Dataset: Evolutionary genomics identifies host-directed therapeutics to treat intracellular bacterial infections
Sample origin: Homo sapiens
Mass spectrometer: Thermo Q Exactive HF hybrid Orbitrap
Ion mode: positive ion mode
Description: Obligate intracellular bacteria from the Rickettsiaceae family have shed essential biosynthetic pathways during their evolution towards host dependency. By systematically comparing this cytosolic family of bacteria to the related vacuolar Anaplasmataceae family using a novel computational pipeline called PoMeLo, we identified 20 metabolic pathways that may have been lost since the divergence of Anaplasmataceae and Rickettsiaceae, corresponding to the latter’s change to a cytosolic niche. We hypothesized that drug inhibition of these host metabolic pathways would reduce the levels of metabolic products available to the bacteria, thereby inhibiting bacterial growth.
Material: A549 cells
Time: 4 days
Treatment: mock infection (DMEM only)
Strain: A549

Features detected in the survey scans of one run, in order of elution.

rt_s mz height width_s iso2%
25 226.9513 3.0e7 2 -
25 430.9134 1.7e7 2 -
25 362.9258 1.4e7 2 -
26 261.1306 2.5e7 2 1
26 233.0785 1.6e7 2 7
29 273.1669 3.1e7 3 1
29 599.3897 2.1e7 3 8
29 251.1850 2.0e7 3 2
29 384.7716 1.4e7 3 -
31 309.2267 3.6e7 2 2
32 471.3062 2.2e7 2 4
32 441.7877 1.4e7 2 -
46 341.2795 9.4e7 3 2
46 428.3845 1.3e7 3 4
60 494.3240 1.5e7 7 -
72 522.3190 2.0e7 6 5
75 399.2503 1.3e7 3 3
77 572.3345 1.2e7 3 7
79 284.2945 2.0e7 3 3
79 530.2876 3.8e7 3 6
81 300.2894 9.3e7 3 2
81 282.2789 7.7e7 3 2
82 496.3396 4.1e7 3 5
90 531.3342 1.7e7 5 -
90 509.2787 1.3e7 5 -
90 496.3394 1.7e8 3 4
90 532.3549 7.6e7 4 8
90 574.4015 4.2e7 5 8
90 588.4171 3.7e7 5 8
90 487.2968 2.1e7 4 7
90 504.3233 1.1e8 4 6
90 518.3394 3.1e7 4 7
90 560.3858 1.4e7 5 10
91 522.3552 8.6e7 3 6
92 302.3050 2.3e7 3 2
95 524.3346 2.0e7 3 5
96 425.2142 1.8e7 3 4
99 529.3991 8.3e7 3 5
99 400.3419 2.9e7 3 4
99 522.3555 3.0e7 5 6
103 480.3447 3.3e7 3 4
105 550.3502 4.6e7 4 7
106 482.3603 9.6e7 3 5
107 438.2977 3.7e7 3 4
109 286.3102 3.0e7 3 2
116 508.3762 1.4e7 4 6
120 502.3163 1.3e7 3 7
131 529.3571 1.9e7 4 5
138 524.3711 6.7e7 3 5
142 482.3241 2.2e7 3 5
156 508.3760 1.8e7 4 5
157 408.2928 4.4e7 3 3
161 510.3918 1.4e7 4 5
162 466.3293 1.8e7 4 4
178 408.3082 4.0e7 3 3
178 228.1958 3.4e7 3 1
178 473.4311 3.1e7 3 5
178 431.3840 2.8e7 3 4
178 487.4468 2.7e7 3 5
178 444.3794 1.2e7 3 3
185 228.1958 3.3e7 2 1
185 473.4311 2.7e7 3 6
185 408.3082 2.7e7 3 4
185 487.4468 2.6e7 3 6
185 431.3841 2.4e7 3 4
185 244.1906 1.5e7 2 -
203 370.3679 1.5e7 3 3
203 494.3606 1.3e7 3 4
211 734.5687 1.2e7 3 14
211 391.2839 1.6e8 2 4
211 413.2659 1.1e8 2 4
211 478.3889 5.7e7 3 6
211 492.4045 5.7e7 3 6
211 803.5428 2.8e7 2 17
211 436.3418 1.7e7 3 5
223 884.5433 3.4e7 3 17
227 338.3413 4.6e7 3 3
227 675.6758 3.0e7 3 12
228 673.5278 1.7e7 3 9
231 762.6001 1.3e7 4 13
234 398.3990 1.5e7 4 4
238 676.4909 2.4e7 7 9
243 776.5795 4.2e7 3 14
244 676.4909 1.8e7 4 9
248 702.5062 6.9e7 14 11
250 608.4645 2.0e7 4 7
251 838.5584 6.2e7 4 16
251 634.4801 4.0e7 4 9
252 728.5217 1.2e8 12 12
253 690.5061 1.3e7 6 -
253 750.5636 1.6e7 4 12
255 675.5429 6.9e8 4 10
255 697.5247 1.7e7 4 12
258 764.5430 1.2e7 8 19
259 804.6102 3.5e7 4 14
259 778.5373 2.4e7 12 -
259 776.5790 2.2e7 4 -
260 678.5063 7.3e8 4 9
260 1356.0050 3.1e7 3 35
260 750.5639 1.2e7 3 12
